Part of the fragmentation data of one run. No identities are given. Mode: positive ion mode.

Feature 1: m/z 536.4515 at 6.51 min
133.086: 29%; 221.140: 20%; 436.775: 38%; 494.313: 20%; 527.878: 100%; 528.374: 63%; 529.377: 18%; 530.354: 19%; 530.858: 29%; 534.328: 17%

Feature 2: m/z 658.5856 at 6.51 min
133.085: 21%; 177.110: 28%; 265.167: 20%; 271.262: 21%; 459.274: 31%; 538.326: 24%; 641.484: 100%; 642.479: 45%; 643.486: 30%; 656.492: 75%

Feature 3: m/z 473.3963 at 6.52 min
124.081: 41%; 133.085: 100%; 177.110: 33%; 219.120: 35%; 221.139: 67%; 265.163: 41%; 283.158: 34%; 362.218: 29%; 362.720: 33%; 373.212: 55%

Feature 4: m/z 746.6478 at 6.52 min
133.085: 56%; 177.109: 30%; 265.143: 22%; 337.096: 21%; 483.371: 21%; 547.328: 24%; 729.530: 100%; 730.532: 43%; 731.542: 20%; 744.547: 21%

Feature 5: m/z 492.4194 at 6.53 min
133.086: 23%; 265.148: 13%; 283.158: 59%; 392.745: 17%; 395.227: 17%; 483.850: 100%; 484.349: 55%; 486.327: 69%; 486.830: 30%; 490.306: 14%

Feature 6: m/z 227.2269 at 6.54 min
107.086: 32%; 109.099: 36%; 111.082: 20%; 121.101: 37%; 125.095: 28%; 135.116: 47%; 139.111: 31%; 153.127: 43%; 191.180: 100%; 209.189: 63%

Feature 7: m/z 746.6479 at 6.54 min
155.083: 22%; 210.126: 25%; 434.174: 20%; 467.336: 21%; 518.232: 23%; 641.510: 20%; 704.848: 20%; 729.529: 100%; 730.543: 78%; 744.553: 40%

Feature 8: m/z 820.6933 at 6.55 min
131.069: 29%; 133.088: 40%; 161.118: 25%; 177.111: 37%; 213.218: 32%; 310.193: 26%; 315.292: 29%; 803.572: 100%; 804.574: 53%; 817.585: 39%

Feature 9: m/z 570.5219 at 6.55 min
133.085: 36%; 177.112: 29%; 221.138: 27%; 265.166: 30%; 309.185: 21%; 371.226: 32%; 472.788: 20%; 553.429: 100%; 554.435: 40%; 568.444: 33%

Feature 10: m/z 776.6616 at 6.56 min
133.086: 38%; 177.111: 19%; 301.273: 19%; 315.289: 20%; 441.260: 17%; 591.354: 20%; 759.547: 100%; 760.548: 36%; 773.563: 44%; 774.564: 32%

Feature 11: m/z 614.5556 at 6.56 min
133.086: 31%; 177.112: 38%; 221.139: 40%; 233.068: 12%; 271.263: 15%; 309.189: 16%; 371.232: 13%; 597.459: 100%; 598.461: 42%; 599.447: 14%

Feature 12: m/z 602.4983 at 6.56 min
133.085: 49%; 144.074: 25%; 177.117: 39%; 261.108: 44%; 289.162: 23%; 333.188: 22%; 365.136: 100%; 366.136: 29%; 593.913: 58%; 594.414: 22%

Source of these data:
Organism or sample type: Homo sapiens
MS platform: maXis
Material: skin swab
Study: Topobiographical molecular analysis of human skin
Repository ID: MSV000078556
